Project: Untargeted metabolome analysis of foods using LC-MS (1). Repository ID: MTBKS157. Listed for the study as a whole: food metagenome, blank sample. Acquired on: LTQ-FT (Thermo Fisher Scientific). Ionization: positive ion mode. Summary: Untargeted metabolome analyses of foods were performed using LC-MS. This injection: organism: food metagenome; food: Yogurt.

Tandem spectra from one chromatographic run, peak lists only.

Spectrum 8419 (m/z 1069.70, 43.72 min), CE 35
555.0447 (96), 623.4616 (158), 681.9772 (76), 684.3995 (101), 717.6022 (73), 738.2127 (100), 755.4359 (999), 762.2653 (198), 805.7269 (222), 809.7443 (121), 817.2789 (107), 833.4066 (105), 875.8534 (169), 883.2582 (933), 895.9088 (124), 914.2346 (344), 955.2906 (122), 961.3280 (106), 963.9058 (92), 974.1931 (964), 979.7239 (123), 987.6813 (439), 988.4724 (67), 990.4894 (220), 994.8477 (367), 997.3280 (148), 1000.5750 (285), 1003.1562 (347), 1013.1437 (314), 1020.5029 (155), 1021.8518 (223), 1023.7330 (270), 1025.4542 (215), 1032.7153 (75), 1044.2614 (428), 1058.2769 (130)

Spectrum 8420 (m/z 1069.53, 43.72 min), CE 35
381.0662 (32), 424.3210 (72), 495.2803 (90), 521.5262 (74), 564.7164 (35), 613.5603 (156), 623.3914 (426), 656.2097 (74), 658.3978 (40), 666.5662 (50), 684.3203 (321), 727.0234 (90), 727.6680 (101), 737.6962 (45), 755.2579 (999), 809.4966 (123), 883.4272 (945), 884.0604 (46), 898.7860 (97), 980.6327 (39), 1054.0900 (74)

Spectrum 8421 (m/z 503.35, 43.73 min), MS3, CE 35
339.2355 (63), 405.2534 (441), 446.9100 (71), 453.7726 (176), 489.4076 (999), 494.4883 (294)

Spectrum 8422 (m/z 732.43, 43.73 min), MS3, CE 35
339.2797 (137), 391.2661 (48), 502.2637 (249), 522.2510 (37), 573.3301 (93), 584.3212 (88), 601.3683 (999), 714.4785 (87)

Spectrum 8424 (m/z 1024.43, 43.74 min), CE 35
314.7265 (48), 384.8802 (77), 389.3417 (80), 623.1311 (45), 646.8897 (107), 670.0939 (408), 751.6357 (77), 790.4377 (75), 850.4028 (97), 875.8108 (54), 882.1702 (61), 883.7361 (100), 890.9062 (89), 891.8473 (64), 897.3340 (131), 908.6091 (48), 934.6613 (53), 935.4440 (126), 936.7653 (360), 958.0659 (85), 963.2815 (285), 966.1636 (53), 988.7766 (244), 992.3623 (999), 993.2777 (115), 1006.6903 (254), 1007.9519 (51)

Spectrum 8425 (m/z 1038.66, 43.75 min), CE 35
455.5473 (90), 496.2370 (73), 581.5485 (64), 749.2183 (56), 750.9767 (139), 779.7216 (117), 792.6929 (128), 805.0996 (999), 831.4734 (99), 888.7341 (199), 923.8827 (56), 933.7985 (173), 936.1995 (681), 961.7015 (159), 963.4072 (812), 971.0704 (123), 973.3668 (98), 991.0464 (443), 992.9561 (147), 993.7449 (119), 998.5082 (106), 1000.0687 (161), 1001.0902 (52), 1009.5281 (71), 1013.0416 (117), 1017.6724 (45)

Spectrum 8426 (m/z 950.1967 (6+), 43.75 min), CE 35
1754.4631 (70), 1834.7216 (59), 1842.5541 (55), 1871.6604 (77), 1881.7938 (66), 1911.1980 (52), 1914.1222 (86), 1915.2262 (53), 1924.2474 (48), 1926.4944 (91), 1932.6511 (132), 1936.3397 (45), 1939.2863 (52), 1942.7548 (158), 1943.7048 (67), 1945.4510 (499), 1950.3585 (216), 1951.3959 (74), 1952.6515 (53), 1960.3073 (76), 1962.0164 (84), 1964.6448 (249), 1966.9237 (67), 1971.3221 (447), 1972.8645 (80), 1974.5228 (106), 1975.6713 (61), 1977.4838 (328), 1978.8411 (206), 1986.4397 (524), 1987.4241 (68), 1989.5369 (82), 1993.0856 (202), 1994.1498 (95), 1995.3689 (148), 1996.6882 (999)

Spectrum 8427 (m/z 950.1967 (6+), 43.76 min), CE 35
653.3237 (90), 913.8617 (221), 914.4964 (47), 1000.6439 (50), 1003.7139 (142), 1005.9617 (151), 1009.6653 (999), 1102.1663 (49), 1337.8988 (113), 1842.0123 (134), 1871.3412 (124), 1901.5580 (87), 1925.3842 (73), 1933.1498 (81), 1934.3776 (41), 1936.4542 (68), 1938.0544 (198), 1940.3250 (211), 1941.9039 (981), 1961.5012 (223), 1967.1873 (42), 1969.1598 (713), 1972.4323 (48), 1973.7191 (213), 1976.1355 (130), 1977.5448 (100), 1979.2688 (90), 1982.2426 (87), 1984.0865 (42), 1985.0895 (55), 1987.2380 (189), 1988.6371 (136), 1990.1707 (128), 1993.4343 (173), 1996.4445 (41), 1998.7604 (118)

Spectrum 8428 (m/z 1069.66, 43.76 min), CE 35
351.2658 (58), 495.2034 (143), 623.3815 (414), 638.7913 (54), 656.4012 (124), 684.5623 (132), 727.3501 (35), 755.0862 (379), 755.6958 (397), 809.3110 (32), 871.7089 (55), 872.7089 (75), 883.4604 (999), 985.6760 (124), 988.3850 (38), 990.5707 (78), 991.4421 (39), 1000.4646 (77), 1003.4084 (124), 1005.0869 (141), 1021.7245 (62), 1023.8789 (89), 1025.8490 (92), 1037.6018 (94), 1051.5917 (79), 1052.4200 (31)

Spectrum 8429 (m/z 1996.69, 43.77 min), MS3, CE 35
1757.4854 (38), 1785.5869 (37), 1883.6770 (124), 1891.8403 (48), 1910.1340 (84), 1917.9521 (47), 1922.3267 (476), 1930.9956 (78), 1934.3972 (284), 1937.3367 (50), 1947.4851 (185), 1948.3435 (72), 1949.3225 (266), 1951.1045 (283), 1951.9324 (58), 1953.7209 (117), 1954.6101 (79), 1955.4802 (100), 1956.5715 (71), 1961.1638 (155), 1963.0608 (77), 1964.7310 (99), 1965.7830 (132), 1967.0583 (73), 1968.4446 (43), 1970.1489 (999), 1971.6726 (40), 1972.6414 (51), 1974.1174 (465), 1977.6792 (106), 1981.2837 (52), 1982.8982 (37), 1984.4153 (39), 1987.7122 (38), 1989.5818 (317), 1993.8162 (242)

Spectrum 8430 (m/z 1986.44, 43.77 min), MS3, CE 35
1257.1680 (79), 1817.3481 (91), 1843.3494 (157), 1849.5332 (94), 1857.4243 (125), 1880.3721 (135), 1885.0872 (891), 1887.5640 (293), 1890.1707 (110), 1903.7085 (81), 1904.3972 (87), 1907.3020 (79), 1909.1060 (125), 1915.0083 (95), 1920.4907 (199), 1929.4895 (77), 1936.8035 (192), 1940.2742 (127), 1945.9636 (203), 1949.5825 (242), 1952.5388 (236), 1954.0339 (558), 1954.9724 (199), 1955.6038 (149), 1957.4631 (78), 1958.5005 (169), 1962.9253 (71), 1964.6975 (96), 1969.2043 (179), 1973.6367 (367), 1977.1880 (185), 1978.4465 (176), 1979.0784 (434), 1982.4700 (499), 1984.0520 (77), 1986.4431 (999)

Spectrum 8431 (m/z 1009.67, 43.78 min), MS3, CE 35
345.6842 (88), 392.3472 (84), 403.6112 (81), 502.0093 (151), 583.4490 (271), 584.7192 (179), 589.5959 (123), 607.3933 (101), 611.0001 (128), 624.3527 (221), 633.4850 (169), 638.5840 (79), 639.2286 (89), 644.2706 (79), 748.2276 (88), 816.6580 (146), 818.4226 (293), 819.8898 (233), 834.3846 (333), 844.2920 (608), 857.9558 (180), 874.2273 (412), 884.1826 (82), 889.3358 (104), 931.1650 (906), 932.0496 (129), 933.5117 (999), 934.3983 (200), 938.0364 (933), 954.5826 (322), 956.9109 (158), 958.4263 (120), 985.3010 (186), 986.6589 (128), 990.6833 (122), 991.4268 (95)

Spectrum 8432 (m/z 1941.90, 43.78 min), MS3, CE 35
1698.1199 (125), 1778.9895 (66), 1785.6226 (127), 1792.8438 (377), 1819.4390 (82), 1826.0762 (63), 1845.4807 (308), 1846.2681 (178), 1855.8550 (131), 1859.5750 (79), 1863.0667 (183), 1869.1282 (81), 1871.2439 (100), 1875.3384 (79), 1880.6604 (315), 1884.6125 (70), 1893.1545 (88), 1898.3201 (459), 1904.2969 (97), 1905.7722 (299), 1910.0740 (66), 1911.1921 (93), 1912.1667 (67), 1915.3994 (705), 1917.5486 (82), 1919.7354 (566), 1924.0105 (77), 1925.1604 (200), 1928.9763 (694), 1930.7703 (469), 1932.7009 (999), 1933.6064 (300), 1935.5046 (77), 1938.7537 (299), 1939.5178 (99), 1940.2483 (126)

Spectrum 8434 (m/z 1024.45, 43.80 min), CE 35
381.3901 (60), 535.6478 (42), 740.8715 (42), 764.2054 (42), 809.6393 (94), 867.9080 (103), 869.4836 (50), 873.8329 (114), 874.4412 (100), 884.7156 (44), 890.7334 (49), 891.6129 (59), 897.2817 (71), 918.8666 (65), 933.0909 (41), 937.3077 (100), 959.5601 (220), 962.9587 (200), 965.3214 (50), 966.5857 (66), 989.2230 (53), 992.5027 (999), 993.2760 (37), 994.1208 (81), 994.9360 (44), 999.1780 (100), 1004.0247 (38), 1005.9381 (48), 1006.6992 (44), 1008.2986 (141)

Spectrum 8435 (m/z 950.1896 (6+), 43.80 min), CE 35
635.4222 (34), 653.3635 (82), 881.9897 (40), 913.8701 (189), 1003.6389 (106), 1005.9058 (80), 1009.5237 (999), 1010.4565 (77), 1028.5010 (34), 1102.1819 (113), 1878.0599 (59), 1938.9950 (63), 1951.4338 (40), 1953.2498 (91), 1960.3083 (172), 1974.6331 (66), 1978.5961 (265), 1979.6282 (48), 1990.4777 (35), 1994.7253 (54), 1997.5245 (36), 1999.9005 (82)

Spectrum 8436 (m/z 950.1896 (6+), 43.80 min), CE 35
910.9819 (82), 913.8041 (175), 1003.6868 (119), 1005.9481 (192), 1009.3914 (766), 1053.1835 (90), 1793.1194 (136), 1846.3768 (206), 1855.7463 (100), 1911.2089 (288), 1914.4706 (155), 1931.1877 (76), 1941.6864 (398), 1947.5541 (168), 1954.8932 (158), 1955.7733 (153), 1957.7390 (156), 1959.3502 (228), 1961.2147 (240), 1961.9055 (153), 1966.2362 (135), 1968.2040 (158), 1972.0316 (167), 1975.5281 (137), 1977.0939 (331), 1978.0897 (120), 1980.2874 (220), 1983.6046 (572), 1986.8542 (93), 1988.5587 (174), 1989.4508 (999), 1991.0980 (110), 1992.6874 (165), 1993.5878 (90), 1996.7284 (155), 1999.5719 (299)

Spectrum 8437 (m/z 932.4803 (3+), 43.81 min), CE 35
640.4759 (187), 641.5551 (35), 742.6658 (201), 787.4805 (65), 827.0534 (61), 834.0535 (38), 839.9298 (110), 850.0739 (104), 856.1724 (83), 874.0236 (44), 877.3738 (42), 879.6628 (61), 883.0146 (669), 889.0904 (331), 1005.2791 (247), 1078.8623 (999), 1126.9520 (46), 1239.9497 (69), 1278.0171 (44), 1283.4954 (43), 1312.6814 (44), 1893.2079 (43), 1920.9323 (49), 1933.6945 (44), 1937.5748 (30), 1940.4523 (35), 1962.1790 (54), 1984.1638 (65), 1986.8582 (47), 1989.0089 (56), 1991.8483 (172)

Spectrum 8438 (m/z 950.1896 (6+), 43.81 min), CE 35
653.4087 (97), 881.9124 (77), 899.8839 (87), 908.6555 (72), 913.8104 (235), 919.7934 (107), 1003.3592 (212), 1009.2532 (999), 1010.7481 (80), 1028.2539 (120), 1052.9590 (98), 1102.1276 (82), 1207.9893 (94), 1337.4497 (112), 1889.2169 (59), 1896.5970 (57), 1915.4545 (173), 1932.4904 (69), 1935.5712 (266), 1939.6932 (157), 1944.9218 (245), 1950.7550 (102), 1956.0665 (126), 1966.9242 (276), 1970.3639 (118), 1972.5778 (88), 1974.5662 (517), 1984.7086 (238), 1985.9553 (348), 1987.7507 (114), 1989.7449 (327), 1992.0826 (62), 1993.8333 (101), 1995.2001 (126), 1997.7391 (79), 1998.5437 (212)

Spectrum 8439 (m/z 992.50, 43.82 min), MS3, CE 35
358.5605 (155), 441.4684 (208), 469.3593 (192), 620.6561 (203), 782.7692 (390), 890.6932 (999), 895.2771 (181), 934.0474 (683)

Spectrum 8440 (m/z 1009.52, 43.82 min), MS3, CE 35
342.1039 (134), 392.5494 (46), 415.1423 (197), 455.4802 (105), 519.2848 (73), 583.2970 (248), 584.2837 (46), 610.7760 (119), 613.0509 (59), 620.7413 (58), 725.1858 (88), 737.8878 (66), 741.5349 (68), 747.1043 (68), 774.4344 (191), 818.5610 (73), 834.7013 (368), 835.4711 (117), 858.0615 (181), 860.3739 (73), 873.7616 (583), 916.9109 (46), 918.1641 (273), 928.7596 (136), 931.1068 (511), 931.7900 (126), 933.5333 (691), 938.4086 (761), 939.0284 (82), 946.0149 (202), 962.2534 (999), 966.9235 (140), 988.7415 (145), 991.6324 (190), 995.0840 (106), 999.2311 (346)

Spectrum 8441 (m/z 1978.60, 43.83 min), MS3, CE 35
1710.7874 (350), 1816.4976 (172), 1827.3069 (93), 1846.0669 (113), 1874.7869 (268), 1883.8667 (333), 1890.0862 (145), 1891.2031 (114), 1897.9678 (268), 1901.6492 (103), 1908.9614 (467), 1912.8079 (96), 1922.7849 (202), 1926.3616 (404), 1927.0195 (167), 1929.0361 (121), 1932.0212 (172), 1934.5745 (108), 1936.0071 (780), 1937.6235 (75), 1939.3040 (374), 1944.1277 (772), 1947.0581 (212), 1950.3074 (145), 1951.9419 (575), 1957.4233 (940), 1958.0847 (476), 1959.2410 (417), 1961.0691 (118), 1961.9807 (999), 1963.6653 (129), 1965.3533 (997), 1967.6682 (336), 1968.5681 (576), 1970.9258 (310), 1974.1243 (152)

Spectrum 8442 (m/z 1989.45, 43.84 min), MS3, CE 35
1845.0469 (134), 1856.8376 (166), 1891.6858 (238), 1892.9033 (146), 1894.9067 (394), 1916.6814 (132), 1919.0017 (599), 1920.7139 (196), 1924.5337 (999), 1932.1465 (202), 1933.8115 (243), 1934.5623 (143), 1935.8008 (302), 1937.2927 (168), 1941.4377 (176), 1943.2209 (214), 1950.1130 (209), 1954.2332 (833), 1955.0911 (271), 1956.0256 (170), 1956.7878 (120), 1959.5925 (260), 1963.0215 (348), 1965.5786 (709), 1967.7224 (377), 1968.6797 (670), 1971.3630 (632), 1971.9678 (639), 1973.0344 (389), 1974.5212 (559), 1977.7502 (173), 1981.4448 (587), 1982.2854 (225), 1982.9294 (178), 1983.9783 (271), 1986.6497 (123)

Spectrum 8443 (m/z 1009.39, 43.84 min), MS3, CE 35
821.4286 (227), 831.6356 (132), 858.3324 (999)

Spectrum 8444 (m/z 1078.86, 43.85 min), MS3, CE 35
526.4189 (81), 634.3635 (73), 673.6863 (107), 798.7815 (149), 810.1526 (90), 895.6270 (170), 911.7051 (131), 930.8114 (110), 935.1704 (90), 952.5569 (240), 965.1407 (106), 966.1805 (76), 973.6562 (856), 983.4536 (141), 996.6395 (79), 999.6506 (123), 1004.9922 (269), 1005.6953 (225), 1006.6531 (139), 1007.3079 (84), 1013.6722 (195), 1015.6122 (191), 1022.1460 (160), 1023.1260 (218), 1023.9788 (91), 1030.6702 (79), 1035.2756 (96), 1048.3496 (164), 1055.2909 (150), 1056.4336 (999), 1057.1881 (89), 1058.6687 (80), 1060.7344 (246), 1061.6492 (319), 1064.7263 (955), 1065.5029 (98)

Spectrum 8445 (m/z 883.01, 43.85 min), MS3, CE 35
565.1584 (41), 582.5837 (48), 655.4919 (33), 739.5432 (42), 761.5112 (52), 775.9354 (111), 776.6738 (51), 778.2405 (49), 781.0724 (51), 784.3365 (362), 790.2905 (266), 797.8946 (32), 802.4450 (47), 809.2176 (66), 812.9477 (682), 818.5432 (80), 824.2869 (110), 828.1401 (95), 833.9890 (999), 836.1871 (49), 839.5837 (103), 845.3935 (340), 849.5991 (58), 852.0552 (35), 868.0644 (46), 873.4642 (31)

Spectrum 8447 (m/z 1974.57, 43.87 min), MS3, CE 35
1717.0061 (69), 1825.5491 (97), 1843.0413 (65), 1845.1614 (256), 1852.0952 (63), 1871.5164 (55), 1886.3147 (89), 1888.6965 (99), 1890.6462 (181), 1891.7446 (299), 1905.7222 (80), 1920.1672 (130), 1922.1050 (136), 1923.3367 (57), 1925.2002 (55), 1926.4976 (84), 1928.3647 (107), 1929.1384 (113), 1929.9175 (176), 1935.9407 (52), 1939.4998 (89), 1942.9368 (78), 1946.6797 (64), 1950.4043 (127), 1951.3176 (142), 1954.4607 (447), 1956.2336 (65), 1957.3210 (347), 1958.3308 (100), 1960.8127 (219), 1962.4194 (361), 1964.2205 (559), 1965.8132 (53), 1967.7893 (55), 1969.3049 (999), 1971.5684 (742)

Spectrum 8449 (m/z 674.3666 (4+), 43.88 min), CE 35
296.2755 (38), 314.1623 (37), 613.4517 (87), 788.9539 (55), 794.6516 (999), 795.4919 (31), 827.0162 (96), 1998.7512 (32)

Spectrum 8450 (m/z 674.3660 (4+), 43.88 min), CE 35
296.1543 (32), 314.2195 (41), 613.4517 (89), 665.7018 (32), 789.1506 (34), 794.7851 (999), 827.1293 (86), 1978.9122 (35), 1992.2133 (35), 1996.0416 (32)

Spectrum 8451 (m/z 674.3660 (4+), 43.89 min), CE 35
296.2758 (40), 314.2973 (35), 613.2744 (90), 661.3685 (30), 724.4688 (32), 788.8082 (55), 794.5596 (999), 817.2463 (35), 826.9111 (88), 1939.5208 (47), 1979.0699 (64), 1985.9954 (38)

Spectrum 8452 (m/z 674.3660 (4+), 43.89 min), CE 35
296.2354 (31), 314.2549 (40), 613.4608 (93), 665.8484 (41), 734.1708 (38), 789.1447 (34), 794.8265 (999), 827.0731 (85)

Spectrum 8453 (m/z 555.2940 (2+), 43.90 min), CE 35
245.1529 (235), 481.9255 (61), 489.2964 (154), 522.4331 (74), 621.4466 (314), 622.5463 (35), 865.5413 (999), 866.6241 (162)

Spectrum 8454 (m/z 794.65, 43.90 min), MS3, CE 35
339.2172 (45), 347.3289 (57), 348.3949 (59), 365.2171 (64), 460.9877 (33), 478.3149 (150), 648.9255 (90), 681.6871 (73), 687.7391 (218), 688.5377 (42), 701.3838 (90), 709.7477 (245), 713.2575 (49), 715.4356 (60), 718.9802 (999), 724.5913 (719), 742.3785 (67), 751.0394 (59), 756.9776 (328), 759.9803 (65), 773.7148 (74), 777.1624 (106), 779.6570 (257), 782.9805 (268), 785.2741 (149), 785.9106 (30)

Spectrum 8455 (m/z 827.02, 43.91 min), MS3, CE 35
251.2478 (112), 349.9785 (42), 365.1164 (225), 461.2672 (115), 478.6749 (390), 533.8615 (127), 556.3724 (65), 565.9180 (51), 617.0571 (73), 670.7371 (88), 703.6806 (319), 718.9494 (188), 737.0557 (150), 745.1345 (320), 751.2973 (689), 776.9656 (173), 783.2933 (273), 785.7122 (53), 788.6487 (999), 789.9309 (429), 791.4025 (111), 794.6094 (452), 798.4734 (74), 810.4288 (89), 812.4918 (843), 815.5011 (297)

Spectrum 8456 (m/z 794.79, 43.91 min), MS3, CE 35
347.2375 (71), 365.3082 (169), 461.3134 (37), 478.3331 (183), 521.9176 (34), 573.4653 (74), 648.9816 (43), 666.5319 (31), 667.8152 (31), 682.1901 (60), 684.3796 (59), 688.0801 (50), 709.5771 (252), 710.2726 (80), 719.0308 (999), 724.6274 (787), 747.3970 (56), 750.9840 (85), 756.5070 (47), 757.1279 (241), 759.8825 (34), 773.9391 (42), 777.1203 (81), 777.7354 (73), 779.7130 (276), 782.8370 (44), 785.2524 (147)

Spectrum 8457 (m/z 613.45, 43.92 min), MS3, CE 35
205.9129 (205), 223.2085 (73), 251.1738 (567), 296.2404 (999), 309.4570 (239), 386.7746 (281), 392.6489 (446), 486.5417 (110), 507.3378 (227), 539.4062 (119), 557.1332 (343), 570.8334 (299)

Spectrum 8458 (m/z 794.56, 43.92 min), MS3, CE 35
251.1819 (39), 339.4070 (30), 347.2192 (70), 365.3282 (114), 421.5175 (33), 461.6387 (32), 478.2117 (133), 556.4785 (51), 573.2573 (47), 649.0929 (101), 687.5374 (63), 701.3182 (38), 707.1454 (42), 709.5228 (274), 712.9952 (85), 718.8123 (999), 720.4964 (33), 724.5417 (430), 747.8029 (94), 751.0087 (89), 756.8493 (333), 777.3040 (238), 779.5092 (250), 782.9130 (142), 785.3016 (199)

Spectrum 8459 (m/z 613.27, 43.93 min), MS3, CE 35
296.2150 (93), 461.1478 (78), 463.3079 (158), 483.9203 (687), 548.3991 (529), 555.9645 (993), 563.3950 (95), 572.5076 (70), 573.4838 (225), 582.8751 (133), 596.6163 (204), 600.1891 (999)

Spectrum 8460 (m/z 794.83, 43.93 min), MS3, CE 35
251.2814 (42), 347.2153 (120), 365.2369 (96), 366.3971 (35), 461.1452 (33), 478.3841 (184), 479.1846 (70), 649.4998 (45), 682.2844 (95), 683.8312 (40), 688.1536 (132), 709.5215 (269), 710.1816 (77), 713.2878 (80), 719.1982 (999), 724.6213 (760), 725.3383 (79), 751.3296 (65), 756.7094 (53), 757.3488 (287), 758.1138 (33), 760.2527 (31), 773.8397 (112), 777.4798 (125), 779.5674 (215), 780.2665 (36), 783.1673 (310), 785.3757 (63)

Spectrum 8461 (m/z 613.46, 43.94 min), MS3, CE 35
157.1466 (54), 183.0737 (133), 205.1032 (58), 251.0491 (999), 295.6711 (293), 296.3358 (634), 297.0112 (253), 308.8430 (183), 508.9492 (491), 513.5061 (382), 528.2634 (686), 549.0557 (374), 557.5853 (111), 600.0452 (415)

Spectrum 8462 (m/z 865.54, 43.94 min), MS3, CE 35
621.5023 (37), 820.4647 (32), 837.5524 (999), 848.6891 (44)
